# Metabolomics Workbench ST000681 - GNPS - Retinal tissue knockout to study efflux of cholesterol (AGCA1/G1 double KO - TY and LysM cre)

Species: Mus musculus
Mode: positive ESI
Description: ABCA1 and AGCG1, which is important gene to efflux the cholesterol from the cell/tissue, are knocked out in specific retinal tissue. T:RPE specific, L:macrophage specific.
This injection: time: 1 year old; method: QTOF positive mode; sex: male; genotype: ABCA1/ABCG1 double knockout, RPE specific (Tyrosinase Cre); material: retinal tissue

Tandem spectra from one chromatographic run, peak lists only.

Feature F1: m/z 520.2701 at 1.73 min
m/e: 119.0860,184.0718,250.9835,327.2035,328.2095,435.1683,457.1489,489.3217,492.3423,496.3392,496.3905,503.2373,513.2143,513.4196
relative abundance: 74,73,117,143,197,122,686,121,999,572,134,227,298,763

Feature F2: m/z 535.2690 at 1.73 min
m/e: 59.0631,250.9803,327.2066,328.2048,383.1801,435.1734,457.1509,492.3459,496.3414,496.3896,503.2466,513.2176,513.4178,535.2692
relative abundance: 517,50,80,96,54,56,323,453,261,63,191,152,419,999

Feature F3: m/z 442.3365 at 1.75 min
m/e: 195.1225,299.1917,343.1812,344.1959,363.2610,363.3118,380.3399,385.2897,401.1523,401.2142,401.2683,401.3422,425.3103,425.3447
relative abundance: 152,49,21,27,27,271,147,999,38,40,313,36,77,23

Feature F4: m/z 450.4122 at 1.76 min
m/e: 88.1135,195.1219,299.1872,317.1964,363.3117,380.3438,385.2925,401.2659,407.2518,425.3137,433.1566,442.1945,442.3346,442.4000
relative abundance: 131,125,69,71,317,154,999,375,54,98,88,45,121,77

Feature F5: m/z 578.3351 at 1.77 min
m/e: 88.1138,146.9810,184.0726,283.1797,327.2906,385.2912,435.1574,451.3587,468.3909,473.2641,532.3350,538.3497,538.4178,578.3358
relative abundance: 102,27,246,154,129,35,21,104,392,336,999,404,39,220

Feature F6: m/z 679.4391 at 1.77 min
m/e: 133.0862,177.1131,415.2548,532.3386,597.4620,614.4851,679.4397
relative abundance: 36,35,316,34,35,999,349

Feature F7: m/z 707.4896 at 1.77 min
m/e: 415.2542,532.3278,597.4603,614.4827,679.4372,707.4905
relative abundance: 233,28,26,999,798,423

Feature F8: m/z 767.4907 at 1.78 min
m/e: 415.2557,532.3407,597.4612,614.4819,679.4404,707.4908,767.4910
relative abundance: 179,26,43,999,803,860,866

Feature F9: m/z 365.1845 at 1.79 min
m/e: 59.0630,133.0864,151.0962,288.2330,294.1978,311.2502,311.2866,319.2263,319.2842,320.2936,336.1270,336.3075
relative abundance: 33,49,999,22,33,38,31,44,309,23,42,135

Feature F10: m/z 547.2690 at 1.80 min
m/e: 119.0858,283.2638,355.1908,434.2715,437.1747,457.1524,457.1835,493.2384,493.2644,493.3463,499.1955,499.3518,499.4135,547.2609
relative abundance: 39,34,21,39,35,133,21,33,62,999,268,23,26,21

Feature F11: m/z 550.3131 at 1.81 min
m/e: 59.0634,119.0864,133.0659,184.0745,229.0014,435.1687,457.1519,491.2340,493.2580,493.3462,499.2010,533.2894,547.2638,547.3534
relative abundance: 232,88,42,63,50,57,177,56,75,999,251,86,49,47

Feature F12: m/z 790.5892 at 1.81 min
m/e: 133.0863,177.1126,547.3314,550.2957,591.3572,729.5420,746.5627,790.5869
relative abundance: 39,32,125,22,115,15,713,999

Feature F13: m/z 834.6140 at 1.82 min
m/e: 547.3341,591.3607,746.5557,790.5901,834.6134
relative abundance: 31,116,241,999,280

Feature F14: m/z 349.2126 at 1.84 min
m/e: 163.0742,205.1043,220.1256,235.1492,235.1642,236.1530,254.2478,272.2589,284.2698,302.1490,341.0978,341.2664,343.1970,349.2119
relative abundance: 40,48,80,61,52,84,150,180,40,87,117,999,795,829

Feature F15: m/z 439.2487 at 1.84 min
m/e: 119.0843,133.0665,135.0791,207.1041,235.1656,236.1510,254.2479,263.1277,272.2603,341.2667,343.1919,349.2127,349.2726,439.2446
relative abundance: 92,93,233,95,78,91,91,97,83,820,634,999,121,500

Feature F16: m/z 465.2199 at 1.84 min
m/e: 119.0864,135.0796,207.1026,220.1261,223.1493,235.1474,237.1645,272.2591,305.1745,331.1463,341.2660,343.1962,349.2115,439.2489
relative abundance: 140,120,128,212,123,856,293,111,110,362,713,670,964,999

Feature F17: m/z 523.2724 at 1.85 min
m/e: 59.0636,125.0002,184.0738,258.1117,327.2900,433.2705,492.3437,510.3558,523.2741
relative abundance: 66,86,999,22,100,25,235,574,99

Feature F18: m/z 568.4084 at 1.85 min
m/e: 184.0735,492.3438,510.3548,523.2683,568.4089
relative abundance: 163,82,999,37,117

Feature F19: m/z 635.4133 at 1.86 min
m/e: 341.2664,371.2277,510.3573,512.3646,553.4283,570.4569,619.4382,635.4131
relative abundance: 21,221,41,25,30,801,999,854

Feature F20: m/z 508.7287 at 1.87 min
m/e: 135.0215,147.0223,159.0235,165.0315,183.0419,198.9949,215.0886,229.0031,379.1076,417.1607,435.1682,435.2477,435.3016,435.3362
relative abundance: 21,94,50,341,430,61,29,875,175,25,999,49,36,21

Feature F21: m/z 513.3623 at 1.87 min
m/e: 165.0314,183.0406,184.0732,185.0770,186.0796,187.0776,229.0018,250.9839,379.1094,435.1698,455.7050,457.1508,495.3516,513.3644
relative abundance: 82,99,125,79,113,23,284,26,62,533,25,828,72,999

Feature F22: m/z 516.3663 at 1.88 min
m/e: 104.1073,183.0418,184.0740,185.0766,186.0784,229.0032,379.1088,435.1677,457.1523,457.2894,495.3528,513.2141,513.3641,516.3633
relative abundance: 33,39,106,64,85,98,35,269,944,187,60,327,999,570

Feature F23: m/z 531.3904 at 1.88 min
m/e: 119.0859,184.0710,186.0786,229.0015,327.2928,333.3022,435.1693,457.1499,457.2903,495.3508,513.2131,513.3585,516.3613,531.3848
relative abundance: 54,37,30,43,26,19,163,519,195,44,175,535,623,999

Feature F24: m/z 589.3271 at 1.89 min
m/e: 59.0639,279.1607,297.2425,457.1494,489.2391,513.3608,516.3645,531.2769,531.3878,548.3113,575.3094,575.4131,589.3206
relative abundance: 70,25,38,25,132,28,40,80,121,791,109,999,369

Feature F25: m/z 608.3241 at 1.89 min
m/e: 104.1080,489.2347,492.2733,531.3861,533.3392,548.3081,575.3099,575.4127,589.3259,591.3842,608.3229
relative abundance: 26,63,31,35,27,313,33,367,156,999,765

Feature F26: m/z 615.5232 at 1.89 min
m/e: 89.0608,133.0867,134.0906,177.1134,178.1163,415.2549,416.2570,492.2790,548.3059,575.4084,589.3282,591.3870,598.4581,608.3253
relative abundance: 131,365,91,197,76,693,949,80,322,292,143,807,221,999

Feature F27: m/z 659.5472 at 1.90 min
m/e: 89.0608,133.0864,134.0901,177.1126,178.1163,221.1397,371.2292,415.2534,416.2586,459.2803,460.2835,615.4865,641.4788,642.4876
relative abundance: 58,261,44,202,37,59,46,70,30,999,434,142,92,90

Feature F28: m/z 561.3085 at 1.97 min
m/e: 59.0636,71.0620,283.2274,393.0875,398.3037,449.1568,473.2624,505.1626,532.3353,544.2971,559.5238,561.3091
relative abundance: 150,6,10,7,7,8,19,7,44,6,6,999

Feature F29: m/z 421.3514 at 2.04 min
m/e: 131.0860,133.1035,145.1024,147.1190,159.1155,160.1206,172.1226,239.1526,294.2319,312.2418,329.1907,329.2464,386.2893,404.2872
relative abundance: 78,68,46,54,48,45,51,45,87,92,50,999,54,139

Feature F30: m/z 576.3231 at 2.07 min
m/e: 88.1139,119.0860,133.0647,263.1277,321.0289,377.0934,397.2024,433.1565,489.2191,531.2737,547.1429,547.2717,547.3571,576.3248
relative abundance: 247,63,14,20,9,27,23,31,28,128,16,383,166,999

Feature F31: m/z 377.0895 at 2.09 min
m/e: 133.0869,135.1167,147.0217,149.1332,165.0313,191.1805,195.1233,223.0539,241.0597,274.9778,289.2531,292.9831,321.0309,377.0923
relative abundance: 30,56,95,58,37,999,127,45,25,55,351,54,129,413

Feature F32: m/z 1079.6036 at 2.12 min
m/e: 119.0864,263.1281,307.1187,397.2025,398.2054,411.1816,531.2747,532.2780,548.3013,549.3049
relative abundance: 43,25,31,80,38,41,999,763,409,386

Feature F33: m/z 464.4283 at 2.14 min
m/e: 88.1131,171.1378,195.1245,377.3240,394.3491,399.3083,415.2833,425.2659,464.4272
relative abundance: 49,73,24,83,52,344,94,999,30

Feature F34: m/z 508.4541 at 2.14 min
m/e: 171.1386,292.2990,377.3287,378.0976,379.0976,394.3607,399.3101,415.2822,425.2679,434.1619,435.1567,464.3166,491.2217,508.4543
relative abundance: 90,60,67,58,109,50,277,101,999,60,135,219,236,74

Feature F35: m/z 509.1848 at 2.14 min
m/e: 223.0520,321.0271,323.0373,377.3290,378.0899,379.0938,399.3069,415.2807,425.2653,435.1620,453.1227,464.3172,491.2231,509.1824
relative abundance: 78,71,71,79,142,281,272,87,999,213,162,172,409,840

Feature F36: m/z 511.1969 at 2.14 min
m/e: 184.0739,223.0472,321.0294,378.0927,379.0980,399.3132,425.2679,435.1607,453.1245,455.1353,464.3145,491.2221,509.1849,511.1985
relative abundance: 102,41,44,57,107,116,376,89,75,419,65,162,517,999

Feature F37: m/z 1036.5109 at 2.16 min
m/e: 119.0862,177.1115,397.2003,411.1809,503.3071,531.2731,547.3312,548.3004,618.3779,716.5531,760.5789,1036.5101
relative abundance: 36,21,50,28,53,873,158,493,109,351,999,423

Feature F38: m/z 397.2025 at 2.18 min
m/e: 119.0865,196.1273,197.1283,263.1277,269.2278,287.2350,313.2055,314.2075,331.2153,332.2206,379.2840,379.3268,386.4008,397.2001
relative abundance: 306,44,46,65,60,75,663,118,377,45,102,80,999,262

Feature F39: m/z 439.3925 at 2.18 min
m/e: 89.0614,133.0865,134.0894,239.1481,240.1524,263.1266,313.2050,314.2114,331.2185,332.2222,386.3992,397.2053,397.2996,422.3570
relative abundance: 92,239,89,601,354,112,514,225,316,166,999,370,85,459

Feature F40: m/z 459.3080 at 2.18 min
m/e: 239.1494,240.1531,313.2015,314.2054,331.2112,333.2503,379.2908,386.4000,397.2039,422.3563,439.1986,439.3182,439.3806,459.3083
relative abundance: 698,497,402,151,240,136,140,774,414,716,133,311,999,987

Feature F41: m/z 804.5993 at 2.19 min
m/e: 133.0851,415.2527,531.2735,591.3675,604.3624,628.5006,737.4795,804.5979
relative abundance: 22,198,82,29,33,999,496,398

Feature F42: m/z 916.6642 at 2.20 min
m/e: 386.3999,415.2559,531.2754,591.3558,611.4669,628.4984,737.4736,804.5947,916.6748
relative abundance: 987,165,69,44,33,999,617,673,97

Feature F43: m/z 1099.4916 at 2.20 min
m/e: 386.4010,553.2579,569.2314,628.5002,737.4802,804.6073,916.6673,1083.5306,1099.5005
relative abundance: 157,336,999,110,67,82,22,104,368

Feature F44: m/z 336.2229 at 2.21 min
m/e: 57.0739,123.0834,151.0975,168.1109,295.1876,295.1980,313.2008,313.2318,319.2808,319.2979,331.2028,331.2223
relative abundance: 30,58,97,68,248,45,999,70,117,47,106,596

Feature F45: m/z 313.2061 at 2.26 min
m/e: 91.0551,149.0237,205.0871,274.2762,301.1427,301.2122,313.2099
relative abundance: 126,152,37,46,999,680,54

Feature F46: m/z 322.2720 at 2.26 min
m/e: 149.0251,205.0872,274.2747,301.1408,301.2108,305.2664,313.1469,313.1671,313.2067,313.2706,322.2745
relative abundance: 220,46,40,999,658,21,60,26,143,21,495

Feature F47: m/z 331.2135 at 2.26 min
m/e: 149.0228,150.0269,205.0856,220.1259,235.1489,274.2702,301.1420,301.2120,313.1377,313.2130,313.2582,314.2815,322.2719,331.2130
relative abundance: 146,36,60,155,119,36,999,559,41,117,44,37,598,319

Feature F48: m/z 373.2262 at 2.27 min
m/e: 301.1435,301.2167,313.2066,322.2793,331.1391,331.2147,355.2276,355.2836,371.2057,371.2547,373.2253
relative abundance: 25,33,193,43,20,159,32,999,20,159,44

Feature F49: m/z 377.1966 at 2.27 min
m/e: 295.1984,301.1408,301.2149,313.2066,322.2724,331.1405,331.2159,336.2168,355.2804,371.1784,371.2550,373.2152,373.2578,377.1984
relative abundance: 109,34,31,687,32,27,369,43,999,27,163,83,46,187

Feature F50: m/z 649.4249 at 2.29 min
m/e: 313.2040,355.2853,487.2828,546.3522,551.4371,573.3478,573.4169,591.4228,633.4557,649.4254
relative abundance: 26,21,91,230,32,30,277,30,999,493

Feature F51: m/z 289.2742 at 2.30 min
m/e: 59.0621,83.0508,89.0659,107.0744,107.0824,121.0980,135.1133,149.1013,161.1334,189.1564,191.1797
relative abundance: 179,35,294,201,121,193,68,143,148,107,999

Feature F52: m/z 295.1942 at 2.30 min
m/e: 56.9667,133.0695,135.1156,143.0915,145.1030,149.0212,149.1329,151.1080,191.1806,222.1192,272.2260,289.1528,289.2540,295.1974
relative abundance: 213,326,91,102,155,87,87,88,951,117,165,170,455,999

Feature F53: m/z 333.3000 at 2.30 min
m/e: 133.0658,151.0959,191.1776,289.1626,289.2572,295.1299,295.2052,295.2181,295.2561,302.2447,313.2044,327.2122,330.1618,331.2148
relative abundance: 50,41,105,49,52,44,139,48,58,56,999,52,52,651

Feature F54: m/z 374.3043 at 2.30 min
m/e: 151.0976,191.1791,289.2460,295.1986,302.2478,313.2101,316.2561,327.2169,331.2168,333.2376,333.2727,333.3015,345.2354,374.3054
relative abundance: 63,114,69,216,82,999,114,70,488,83,118,175,64,268

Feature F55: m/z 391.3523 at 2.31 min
m/e: 57.0729,59.0629,71.0868,149.0234,167.0333,261.1452,279.1602,289.2542,313.2050,331.2151,333.2154,373.2775,374.3030,391.3566
relative abundance: 29,86,43,999,134,31,53,40,209,127,29,28,109,38

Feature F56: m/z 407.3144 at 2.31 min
m/e: 149.0235,167.0336,237.1819,279.1533,289.2520,313.2071,331.2158,333.1408,333.2226,374.3109,391.2000,391.2893,391.3205,391.3489
relative abundance: 999,116,28,39,35,227,191,37,31,158,47,195,107,73

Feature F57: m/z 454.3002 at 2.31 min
m/e: 149.0230,167.0326,279.1604,313.2054,331.2253,355.2497,374.3083,391.2813,391.3080,391.3579,407.2533,407.2812,407.3116,454.2946
relative abundance: 999,226,144,517,230,135,346,228,362,118,154,142,555,133

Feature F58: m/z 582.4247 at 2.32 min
m/e: 177.1098,184.0726,327.2016,503.2510,523.4130,523.4373,524.3679,540.4478,562.3356
relative abundance: 22,31,352,34,49,33,207,999,308

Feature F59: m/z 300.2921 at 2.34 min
m/e: 57.0717,59.0647,62.0620,130.9359,133.0623,137.0926,137.1364,152.1610,157.1183,187.0026,265.2487,283.1845,283.2569,300.2902
relative abundance: 157,84,468,238,76,77,128,108,82,90,142,74,397,999

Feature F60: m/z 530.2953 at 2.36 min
m/e: 184.0732,341.3062,379.1893,506.3609,524.3706
relative abundance: 298,27,22,126,999
